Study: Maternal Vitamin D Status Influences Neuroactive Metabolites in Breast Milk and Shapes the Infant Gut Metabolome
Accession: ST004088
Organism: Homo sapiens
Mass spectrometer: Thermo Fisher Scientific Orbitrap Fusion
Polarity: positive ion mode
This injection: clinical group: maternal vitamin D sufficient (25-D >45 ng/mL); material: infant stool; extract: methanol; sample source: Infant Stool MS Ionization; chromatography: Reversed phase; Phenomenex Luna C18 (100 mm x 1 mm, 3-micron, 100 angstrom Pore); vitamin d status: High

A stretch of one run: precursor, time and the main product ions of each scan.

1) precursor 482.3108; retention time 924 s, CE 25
162.112 / 14
255.211 / 4
330.157 / 15
331.164 / 10
358.152 / 57
359.160 / 100
360.163 / 19
454.233 / 6

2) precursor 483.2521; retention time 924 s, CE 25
162.112 / 34
330.157 / 15
331.164 / 12
358.152 / 55
359.159 / 100
360.163 / 33
424.178 / 5
454.234 / 5

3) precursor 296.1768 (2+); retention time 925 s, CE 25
85.028 / 79
95.086 / 26
99.357 / 25
99.360 / 22
102.182 / 23
103.169 / 19
114.137 / 19
121.102 / 26
123.779 / 21
141.338 / 22
150.931 / 21
150.941 / 28
175.148 / 21
202.078 / 62
235.667 / 25
299.062 / 100
303.960 / 23
372.273 / 22
384.796 / 24
459.165 / 25
518.649 / 22

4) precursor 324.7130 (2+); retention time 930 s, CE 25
81.070 / 8
85.101 / 5
95.086 / 14
109.101 / 8
123.117 / 6
169.097 / 9
173.543 / 6
173.550 / 4
202.078 / 9
239.237 / 9
240.171 / 7
339.116 / 10
393.163 / 21
410.189 / 100
411.192 / 16
412.189 / 6

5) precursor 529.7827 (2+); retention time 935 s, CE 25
124.076 / 23
166.086 / 100
167.090 / 13
291.170 / 86
292.174 / 23
322.160 / 35
322.662 / 19
343.165 / 45
344.171 / 34
384.702 / 16
385.204 / 10
468.249 / 18
520.245 / 63
521.248 / 32
531.310 / 49
591.318 / 21
592.320 / 11
643.312 / 18
644.317 / 18
768.396 / 70
769.399 / 66
770.402 / 12

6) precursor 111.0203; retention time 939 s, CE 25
69.045 / 5
72.937 / 8
77.999 / 26
87.004 / 100
88.004 / 30
90.948 / 15
96.009 / 6
97.009 / 6
108.958 / 7

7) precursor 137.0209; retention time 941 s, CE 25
95.049 / 7
109.011 / 38
137.025 / 100

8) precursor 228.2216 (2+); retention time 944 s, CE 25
90.948 / 6
91.956 / 16
113.964 / 6
114.971 / 67
118.943 / 5
119.950 / 10
119.975 / 5
128.951 / 9
135.945 / 13
136.953 / 8
137.987 / 13
142.966 / 7
146.961 / 6
153.956 / 11
159.969 / 6
163.940 / 72
163.965 / 5
173.549 / 9
181.951 / 100
186.956 / 92
202.078 / 7
204.967 / 32

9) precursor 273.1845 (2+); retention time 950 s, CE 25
75.792 / 17
85.028 / 100
85.101 / 22
88.039 / 21
95.085 / 23
110.099 / 16
119.509 / 19
128.928 / 18
135.591 / 16
144.102 / 37
152.151 / 18
173.544 / 32
202.078 / 45
216.419 / 17
219.137 / 16
222.624 / 17
273.185 / 22
407.749 / 16
447.253 / 26
461.269 / 31
475.285 / 38
543.427 / 18

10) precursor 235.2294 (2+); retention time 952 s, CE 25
72.479 / 26
72.482 / 24
84.303 / 26
117.594 / 22
148.916 / 22
173.547 / 100
179.107 / 29
195.087 / 97
202.078 / 65
338.895 / 22
470.217 / 25

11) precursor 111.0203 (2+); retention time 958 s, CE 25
69.045 / 7
72.937 / 7
77.999 / 7
87.004 / 100
87.506 / 5
90.948 / 10
96.009 / 58
97.010 / 37
98.512 / 80
99.013 / 8
99.512 / 11
106.015 / 8
108.517 / 22
111.020 / 9
113.964 / 77
115.964 / 18
116.972 / 5
131.974 / 62
133.974 / 8
154.990 / 17
156.990 / 5
202.078 / 6

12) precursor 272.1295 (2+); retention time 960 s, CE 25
77.862 / 21
92.299 / 27
95.458 / 25
173.545 / 100
177.368 / 23
178.765 / 23
202.078 / 60
207.973 / 33
225.602 / 22
233.605 / 28
277.710 / 23
300.969 / 26
347.115 / 25
452.221 / 19
462.217 / 22

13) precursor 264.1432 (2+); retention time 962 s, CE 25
74.505 / 11
77.047 / 9
81.696 / 8
89.380 / 10
96.338 / 10
98.092 / 9
105.125 / 10
109.087 / 10
173.542 / 15
173.549 / 17
190.924 / 8
200.034 / 10
201.070 / 10
202.078 / 28
203.147 / 8
216.612 / 8
223.064 / 61
224.065 / 18
225.043 / 100
226.044 / 15
442.503 / 10

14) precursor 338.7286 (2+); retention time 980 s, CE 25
79.256 / 9
83.085 / 11
85.101 / 15
89.948 / 10
95.086 / 13
173.540 / 11
173.547 / 16
174.646 / 9
202.078 / 26
236.560 / 10
247.597 / 12
276.268 / 10
299.062 / 15
330.219 / 11
393.164 / 18
410.190 / 100
457.126 / 10
528.715 / 11
536.024 / 9

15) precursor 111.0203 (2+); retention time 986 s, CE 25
69.045 / 4
72.937 / 5
77.999 / 29
87.004 / 100
88.004 / 38
88.503 / 5
89.507 / 10
90.948 / 7
96.009 / 6
97.009 / 10
98.512 / 25
99.512 / 15
113.964 / 79
115.964 / 14
131.974 / 29
133.975 / 8
202.078 / 4

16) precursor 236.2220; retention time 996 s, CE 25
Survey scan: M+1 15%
59.049 / 31
100.977 / 27
147.873 / 27
149.961 / 27
153.103 / 29
154.966 / 33
172.977 / 50
195.088 / 100
202.078 / 80

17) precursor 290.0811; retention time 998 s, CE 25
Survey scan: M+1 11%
61.093 / 12
93.075 / 14
127.992 / 35
142.943 / 11
146.002 / 100
173.997 / 28
192.008 / 92
202.078 / 34
210.018 / 34
211.869 / 13
245.083 / 23
246.055 / 38
263.094 / 48

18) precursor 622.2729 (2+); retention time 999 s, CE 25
202.078 / 6
301.156 / 6
343.165 / 53
344.169 / 12
405.077 / 6
466.234 / 24
467.239 / 12
468.210 / 4
498.223 / 20
528.147 / 56
528.190 / 5
529.151 / 20
530.146 / 24
546.158 / 7
548.157 / 4
591.317 / 100
592.321 / 29
653.231 / 54
654.234 / 23
655.229 / 26

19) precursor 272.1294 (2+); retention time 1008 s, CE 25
77.161 / 31
81.422 / 29
82.664 / 28
83.260 / 27
83.921 / 27
84.057 / 30
84.710 / 25
86.559 / 28
90.553 / 28
107.210 / 27
116.917 / 33
136.224 / 34
150.936 / 62
150.942 / 32
169.711 / 36
173.545 / 49
202.078 / 90
213.092 / 51
233.606 / 100
234.108 / 34
235.148 / 37
284.022 / 32

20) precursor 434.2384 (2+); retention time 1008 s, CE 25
173.541 / 12
173.549 / 14
202.078 / 18
207.499 / 7
295.235 / 7
353.248 / 43
354.250 / 12
370.171 / 8
371.258 / 14
393.298 / 100
394.301 / 11
398.219 / 13
407.223 / 18
416.230 / 39
425.178 / 18
425.234 / 15
426.183 / 9
434.240 / 28
443.188 / 33
461.199 / 8
579.681 / 8
781.353 / 7

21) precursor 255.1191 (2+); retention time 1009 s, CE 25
73.270 / 17
79.201 / 18
116.972 / 19
145.101 / 19
147.117 / 43
156.173 / 20
173.548 / 100
190.065 / 20
202.078 / 49
213.146 / 91
228.103 / 24
234.606 / 40
235.230 / 39
237.148 / 21
255.121 / 24
267.161 / 19
301.423 / 20
320.091 / 20
412.522 / 24

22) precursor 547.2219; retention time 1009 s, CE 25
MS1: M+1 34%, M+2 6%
202.078 / 6
378.164 / 15
386.155 / 6
396.174 / 18
406.159 / 9
414.185 / 13
424.170 / 51
425.173 / 14
442.180 / 53
443.183 / 13
460.191 / 66
461.195 / 23
465.196 / 6
478.201 / 20
479.205 / 9
488.186 / 90
489.189 / 26
506.196 / 100
507.200 / 30
524.207 / 73
525.209 / 18
529.210 / 6

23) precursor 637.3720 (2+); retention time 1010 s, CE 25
243.138 / 11
307.242 / 16
335.237 / 18
353.248 / 100
354.251 / 23
370.250 / 7
371.258 / 61
372.262 / 12
389.269 / 91
390.273 / 20
407.280 / 73
408.283 / 16
442.180 / 10
460.191 / 17
830.441 / 15
831.448 / 8
848.452 / 29
849.456 / 11
866.462 / 45
867.468 / 71
868.471 / 44
869.470 / 40

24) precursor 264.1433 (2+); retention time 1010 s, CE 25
77.578 / 8
91.184 / 9
99.773 / 9
101.769 / 11
109.092 / 10
112.818 / 10
172.714 / 10
173.546 / 42
202.078 / 25
202.191 / 9
204.000 / 11
213.093 / 9
223.064 / 87
224.064 / 13
225.043 / 100
226.044 / 23

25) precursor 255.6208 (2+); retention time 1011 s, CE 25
89.060 / 34
99.609 / 33
101.399 / 35
120.000 / 37
147.117 / 71
150.932 / 54
150.939 / 50
174.567 / 38
182.097 / 84
183.574 / 41
185.794 / 34
202.078 / 100
210.091 / 45
214.149 / 39
223.098 / 56
228.102 / 85
234.607 / 66
235.230 / 66
238.772 / 33
259.577 / 35
263.630 / 33
409.208 / 45

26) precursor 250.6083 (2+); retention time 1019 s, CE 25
73.017 / 23
88.617 / 21
109.170 / 25
126.632 / 25
131.760 / 26
141.366 / 24
151.849 / 22
173.542 / 46
173.550 / 55
187.148 / 36
198.012 / 22
202.078 / 63
233.154 / 100
235.971 / 23
242.138 / 26

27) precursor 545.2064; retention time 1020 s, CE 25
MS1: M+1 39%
202.078 / 6
394.158 / 7
412.169 / 14
414.184 / 12
430.181 / 5
440.164 / 19
458.175 / 33
459.179 / 10
476.185 / 100
477.190 / 29
480.200 / 5
481.190 / 10
494.196 / 10
499.201 / 24
500.204 / 10
504.180 / 36
505.184 / 13
522.191 / 54
523.194 / 18
545.206 / 10

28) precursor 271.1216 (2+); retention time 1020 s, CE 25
94.826 / 31
97.311 / 33
113.964 / 35
150.937 / 45
173.544 / 42
202.078 / 94
212.085 / 100
221.090 / 47
221.591 / 35
229.598 / 31
230.095 / 84
232.596 / 35
241.604 / 53
246.489 / 33
247.902 / 34
300.076 / 30
314.402 / 38
355.671 / 34
386.423 / 32
443.624 / 35
447.791 / 35
540.352 / 33

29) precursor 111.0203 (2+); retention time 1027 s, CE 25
69.045 / 7
72.937 / 5
77.999 / 27
87.004 / 100
87.506 / 6
88.004 / 45
88.503 / 5
89.507 / 10
90.948 / 6
96.009 / 8
97.010 / 10
98.512 / 29
99.512 / 10
108.958 / 4
113.964 / 75
115.964 / 16
116.972 / 5
131.974 / 29
133.975 / 8
202.078 / 4

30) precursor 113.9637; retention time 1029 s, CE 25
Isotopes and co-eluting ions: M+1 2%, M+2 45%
68.050 / 41
69.070 / 45
71.029 / 100
79.054 / 67
80.034 / 25
86.060 / 25
96.081 / 35

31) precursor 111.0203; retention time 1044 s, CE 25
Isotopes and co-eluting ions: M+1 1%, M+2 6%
69.045 / 8
72.937 / 9
77.999 / 31
87.004 / 100
88.004 / 42
90.948 / 14
96.009 / 6
97.009 / 12
108.958 / 6

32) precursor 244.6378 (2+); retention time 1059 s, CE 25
76.429 / 33
76.543 / 32
78.559 / 29
87.156 / 32
124.087 / 89
131.344 / 36
145.101 / 62
146.002 / 39
150.928 / 44
150.934 / 58
150.968 / 45
186.043 / 33
202.078 / 100
235.116 / 48
346.571 / 38
410.704 / 36
439.075 / 35

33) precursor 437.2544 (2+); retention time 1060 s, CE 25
100.839 / 18
132.212 / 20
134.103 / 19
140.138 / 21
142.926 / 19
144.047 / 19
150.731 / 24
150.930 / 33
150.937 / 30
151.631 / 22
173.545 / 31
187.785 / 30
202.078 / 76
211.405 / 28
214.351 / 27
355.263 / 100
356.266 / 73
410.189 / 40
435.185 / 31
477.384 / 30
485.452 / 27
824.803 / 29

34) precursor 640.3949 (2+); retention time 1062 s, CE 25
337.253 / 5
355.263 / 100
356.267 / 24
371.258 / 10
373.274 / 57
374.277 / 12
426.185 / 6
461.200 / 5
462.206 / 7
834.472 / 10
835.477 / 9
836.478 / 6
837.479 / 6
851.473 / 5
852.480 / 16
853.482 / 16
854.484 / 10
855.486 / 6
870.492 / 11
871.496 / 16
872.499 / 11
873.496 / 8

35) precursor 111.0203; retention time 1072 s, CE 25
69.045 / 14
72.937 / 12
87.004 / 100
88.004 / 7
90.948 / 15
96.009 / 53
97.009 / 32
99.014 / 10
100.011 / 4
106.015 / 16
108.958 / 9
111.020 / 9

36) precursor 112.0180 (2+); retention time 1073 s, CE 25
54.002 / 9
58.929 / 8
69.617 / 7
79.997 / 8
88.004 / 100
88.503 / 26
89.002 / 48
97.009 / 27
98.007 / 29
99.512 / 46
100.510 / 24
102.956 / 8
115.964 / 56
116.972 / 14
117.959 / 27
118.554 / 7
125.619 / 7
133.975 / 22
135.970 / 11
150.959 / 8
169.287 / 7
202.078 / 20

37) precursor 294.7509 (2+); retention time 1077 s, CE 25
76.949 / 35
83.190 / 33
83.200 / 32
84.344 / 32
137.060 / 80
150.935 / 47
150.947 / 37
150.957 / 45
173.153 / 45
175.111 / 33
175.294 / 39
202.078 / 100
213.726 / 32
220.130 / 54
221.483 / 34
227.856 / 35
238.140 / 73
242.899 / 37
249.206 / 77
259.724 / 36
267.023 / 37
277.180 / 92

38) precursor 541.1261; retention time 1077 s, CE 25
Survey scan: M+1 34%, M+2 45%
74.961 / 32
115.959 / 36
133.970 / 80
150.933 / 67
150.940 / 63
202.078 / 100
216.963 / 44
541.129 / 68

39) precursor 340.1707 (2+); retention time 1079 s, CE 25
124.076 / 15
125.084 / 12
126.091 / 29
166.086 / 100
167.089 / 9
173.547 / 6
192.102 / 62
193.105 / 5
202.078 / 8
206.081 / 5
220.097 / 6
246.629 / 11
264.087 / 10
277.629 / 27
278.130 / 7
291.170 / 17
317.186 / 9
343.165 / 9
367.165 / 4
389.171 / 7
411.153 / 5
429.168 / 4

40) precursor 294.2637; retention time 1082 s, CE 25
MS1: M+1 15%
59.049 / 77
63.008 / 38
101.060 / 40
104.081 / 39
137.060 / 37
202.078 / 100
220.129 / 49
238.140 / 63
266.729 / 40

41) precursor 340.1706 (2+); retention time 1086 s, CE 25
124.076 / 9
125.083 / 14
126.091 / 24
166.086 / 100
167.090 / 9
173.549 / 8
192.102 / 55
193.105 / 8
202.078 / 7
206.081 / 6
220.097 / 8
246.628 / 7
264.086 / 7
268.623 / 4
277.629 / 27
278.130 / 5
291.170 / 16
317.186 / 11
343.165 / 10
367.165 / 5
389.171 / 11

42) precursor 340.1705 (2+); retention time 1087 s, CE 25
124.075 / 5
125.084 / 7
126.091 / 28
150.934 / 6
166.086 / 100
167.090 / 9
192.102 / 62
193.105 / 8
197.076 / 6
202.078 / 10
206.081 / 10
220.097 / 7
246.629 / 11
247.130 / 5
264.087 / 8
277.629 / 28
278.130 / 15
291.171 / 17
292.173 / 5
317.186 / 11
343.166 / 12
389.172 / 5

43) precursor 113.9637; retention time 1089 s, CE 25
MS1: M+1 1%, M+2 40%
69.070 / 82
71.029 / 48
79.054 / 71
80.035 / 100
86.060 / 59
91.001 / 39
94.045 / 33
96.081 / 78

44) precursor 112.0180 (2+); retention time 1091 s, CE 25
55.762 / 7
88.004 / 100
88.503 / 22
88.506 / 13
89.002 / 64
91.594 / 7
97.010 / 26
98.007 / 27
99.512 / 20
100.510 / 22
115.964 / 48
116.962 / 9
116.972 / 17
117.959 / 34
133.975 / 22
135.970 / 14
150.931 / 8
150.938 / 12
153.089 / 7
166.626 / 7
173.545 / 14
202.078 / 19

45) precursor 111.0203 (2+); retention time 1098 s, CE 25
69.045 / 8
72.937 / 6
77.999 / 25
87.004 / 100
88.004 / 40
88.503 / 8
89.507 / 10
90.948 / 5
96.009 / 7
97.009 / 18
98.512 / 25
99.512 / 15
113.964 / 74
115.964 / 19
131.974 / 29
133.975 / 7
202.078 / 5

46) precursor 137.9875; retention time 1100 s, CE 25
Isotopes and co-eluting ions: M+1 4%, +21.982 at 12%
55.934 / 51
69.997 / 34
114.971 / 100

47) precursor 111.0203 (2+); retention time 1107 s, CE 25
69.045 / 7
77.999 / 23
87.004 / 100
88.004 / 42
88.503 / 5
89.507 / 10
90.948 / 9
96.009 / 5
97.010 / 10
98.512 / 24
99.512 / 17
108.958 / 4
113.964 / 66
115.964 / 19
116.972 / 5
131.974 / 26
133.975 / 8
202.078 / 5

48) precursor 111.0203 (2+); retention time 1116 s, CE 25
69.045 / 13
87.004 / 100
87.506 / 6
88.503 / 8
90.948 / 11
96.009 / 53
97.010 / 59
98.512 / 94
99.013 / 10
99.512 / 16
106.015 / 17
108.517 / 31
108.958 / 6
111.020 / 17
113.964 / 84
115.964 / 26
116.972 / 8
131.974 / 58
133.975 / 16
154.990 / 22
173.542 / 8
202.078 / 8

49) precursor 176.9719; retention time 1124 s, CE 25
114.972 / 6
120.056 / 5
121.029 / 8
136.021 / 54
149.023 / 100
150.929 / 6
150.935 / 8
150.954 / 6
166.910 / 4

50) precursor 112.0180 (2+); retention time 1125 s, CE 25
57.670 / 8
63.630 / 8
72.703 / 8
88.004 / 100
88.503 / 38
88.506 / 13
89.002 / 76
97.010 / 32
98.007 / 16
99.512 / 34
100.510 / 32
101.855 / 9
115.964 / 38
116.972 / 20
117.959 / 38
118.968 / 8
133.975 / 24
135.970 / 12
154.611 / 10
163.283 / 9
202.078 / 21
223.489 / 7

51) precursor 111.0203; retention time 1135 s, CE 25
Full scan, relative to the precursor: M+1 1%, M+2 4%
69.045 / 17
72.937 / 6
77.999 / 32
87.004 / 100
88.004 / 44
90.948 / 12
96.009 / 6
97.009 / 18
108.958 / 6

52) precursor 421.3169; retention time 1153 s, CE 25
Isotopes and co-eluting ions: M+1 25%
376.259 / 100
377.262 / 16
421.317 / 25

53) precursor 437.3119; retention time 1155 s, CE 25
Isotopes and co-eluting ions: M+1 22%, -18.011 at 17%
376.259 / 100
377.263 / 17

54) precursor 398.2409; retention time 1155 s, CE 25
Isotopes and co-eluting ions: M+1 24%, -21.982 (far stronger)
398.241 / 100
398.303 / 1

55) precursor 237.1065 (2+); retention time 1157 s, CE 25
81.082 / 34
82.207 / 31
85.667 / 32
89.799 / 30
120.781 / 34
128.167 / 31
132.715 / 32
141.994 / 38
147.603 / 34
154.966 / 37
172.977 / 100
190.113 / 32
195.088 / 54
202.078 / 98
219.692 / 31
262.231 / 32
284.149 / 34
289.548 / 30
374.402 / 32
432.292 / 34

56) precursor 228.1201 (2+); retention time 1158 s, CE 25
90.948 / 6
91.956 / 17
113.964 / 6
114.971 / 62
119.950 / 12
119.975 / 8
128.951 / 10
135.945 / 12
136.953 / 8
137.987 / 19
142.966 / 8
153.956 / 13
159.969 / 7
163.940 / 69
173.543 / 9
181.951 / 100
186.956 / 96
202.078 / 7
204.967 / 42
216.612 / 46
217.114 / 15
228.120 / 31

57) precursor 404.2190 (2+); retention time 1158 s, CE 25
173.543 / 7
173.551 / 4
202.078 / 7
302.186 / 7
363.124 / 7
376.259 / 100
377.262 / 14
404.221 / 14
432.179 / 89
433.182 / 19
434.175 / 18

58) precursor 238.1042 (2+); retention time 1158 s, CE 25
86.236 / 36
122.424 / 33
172.978 / 42
173.544 / 75
174.682 / 38
190.751 / 38
202.078 / 100
212.598 / 32
230.138 / 34
348.490 / 35
380.870 / 35

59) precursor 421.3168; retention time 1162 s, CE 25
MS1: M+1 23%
376.259 / 100
377.263 / 15
421.317 / 18

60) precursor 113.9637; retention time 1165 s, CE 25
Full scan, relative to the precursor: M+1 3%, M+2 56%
66.073 / 26
69.070 / 36
71.029 / 100
79.054 / 53
79.977 / 29
86.060 / 46
91.001 / 39
91.057 / 34
96.081 / 51
110.901 / 31

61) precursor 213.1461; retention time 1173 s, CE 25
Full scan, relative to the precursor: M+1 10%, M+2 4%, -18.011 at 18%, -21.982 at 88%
79.957 / 11
90.897 / 10
90.903 / 12
120.885 / 10
131.930 / 23
149.940 / 43
172.956 / 18
179.073 / 14
202.078 / 33
213.146 / 100

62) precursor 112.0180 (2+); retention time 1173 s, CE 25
72.967 / 9
81.781 / 10
88.503 / 27
90.291 / 10
97.009 / 100
98.007 / 46
99.512 / 32
100.011 / 29
100.510 / 30
106.015 / 14
107.013 / 13
108.517 / 50
109.515 / 44
112.018 / 20
115.964 / 41
116.972 / 17
117.959 / 30
133.975 / 21
135.970 / 18
158.987 / 10
173.546 / 22
202.078 / 25

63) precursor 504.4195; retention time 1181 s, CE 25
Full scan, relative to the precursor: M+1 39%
143.835 / 1
159.926 / 1
202.078 / 4
347.921 / 1
504.420 / 100
